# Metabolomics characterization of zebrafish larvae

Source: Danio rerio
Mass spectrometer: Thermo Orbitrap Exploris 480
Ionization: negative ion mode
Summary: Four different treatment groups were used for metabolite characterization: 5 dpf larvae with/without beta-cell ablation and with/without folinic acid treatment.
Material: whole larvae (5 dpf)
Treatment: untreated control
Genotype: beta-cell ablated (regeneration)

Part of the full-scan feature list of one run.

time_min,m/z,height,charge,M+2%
0.08,93.021,5.8e4,-,-
0.15,120.032,1.3e5,-,-
0.16,93.021,6.7e4,-,-
0.25,120.032,1.6e5,-,-
0.35,126.965,2.9e5,-,-
0.35,120.032,1.8e5,-,-
0.43,126.965,3.4e5,-,-
0.43,120.032,1.8e5,-,-
0.43,93.021,9.1e4,-,-
0.56,126.965,2.6e5,-,-
0.69,80.002,5.2e4,-,-
0.86,93.021,9.2e4,-,-
0.94,120.032,1.4e5,-,-
1.01,126.965,4.2e5,-,-
1.01,120.032,1.9e5,-,-
1.01,93.021,9.6e4,-,-
1.02,117.020,2.7e5,-,-
1.02,121.029,6.7e4,-,-
1.02,162.982,6.4e4,-,-
1.02,92.012,5.9e4,-,-
1.08,121.033,1.9e5,-,-
1.08,165.019,8.3e4,-,-
1.08,243.067,5.9e4,-,-
1.08,163.040,5.6e4,-,-
1.09,121.030,4.2e5,1,-
1.09,135.895,2.0e5,-,-
1.09,272.883,8.7e4,-,-
1.09,227.072,6.8e4,-,-
1.09,115.921,6.4e4,-,-
1.09,260.818,6.0e4,-,-
1.09,73.030,5.5e4,-,-
1.09,117.019,5.5e4,-,-
1.09,155.866,5.4e4,-,-
1.09,156.001,5.1e4,-,-
1.09,166.015,5.1e4,-,-
1.10,114.934,1.9e5,-,-
1.10,227.202,1.8e5,-,-
1.10,201.904,1.2e5,-,-
1.10,105.019,9.8e4,-,-
1.10,153.869,7.6e4,-,-
1.10,171.139,6.7e4,-,-
1.10,316.890,6.5e4,-,-
1.12,265.075,3.6e5,1,-
1.12,334.798,2.6e5,-,-
1.12,237.871,2.2e5,-,-
1.12,179.038,1.7e5,-,-
1.12,242.873,1.3e5,-,-
1.12,262.819,8.7e4,1,-
1.12,199.170,6.5e4,-,-
1.12,171.103,5.9e4,-,-
1.12,174.887,5.0e4,-,-
1.12,284.953,4.9e4,-,-
1.13,846.623,1.0e5,-,-
1.13,253.217,9.1e4,1,-
1.13,279.233,7.9e4,-,-
1.13,267.233,6.4e4,-,-
1.13,98.025,5.9e4,-,-
1.13,161.046,5.3e4,-,-
1.14,96.970,2.7e5,-,-
1.14,85.004,2.6e5,-,-
1.14,118.918,1.7e5,-,-
1.14,832.608,1.4e5,1,17
1.14,91.004,1.2e5,-,-
1.14,150.042,6.6e4,-,-
1.14,301.052,5.8e4,-,-
1.14,269.249,5.3e4,-,-
1.14,128.960,4.9e4,-,-
1.15,339.796,2.3e5,-,-
1.15,120.032,2.0e5,-,-
1.15,165.023,1.4e5,-,-
1.15,188.952,6.7e4,-,-
1.15,259.819,6.2e4,-,-
1.15,190.949,5.0e4,-,-
1.17,93.009,2.1e5,-,-
1.17,342.798,1.8e5,-,-
1.17,380.842,9.0e4,-,-
1.18,379.843,9.2e4,-,-
1.19,140.986,4.5e5,-,-
1.19,202.965,1.2e5,-,-
1.19,149.995,6.2e4,-,-
1.19,100.961,5.8e4,-,-
1.19,99.023,5.3e4,-,-
1.19,450.869,5.2e4,-,-
1.20,337.796,3.1e5,-,-
1.20,182.989,2.8e5,-,-
1.20,88.004,2.7e5,-,-
1.20,169.834,1.8e5,-,-
1.20,118.927,7.5e4,-,-
1.20,132.868,5.7e4,-,-
1.20,384.845,5.2e4,-,-
1.23,376.844,7.6e4,-,-
1.24,378.843,5.4e4,-,-
1.25,340.796,4.7e5,1,-
1.25,338.795,3.4e5,-,-
1.25,336.796,1.8e5,-,-
1.25,382.843,1.3e5,-,-
1.25,335.798,4.9e4,-,-
1.26,79.030,4.3e5,-,-
1.26,160.935,3.6e5,-,-
1.26,95.025,2.2e5,-,-
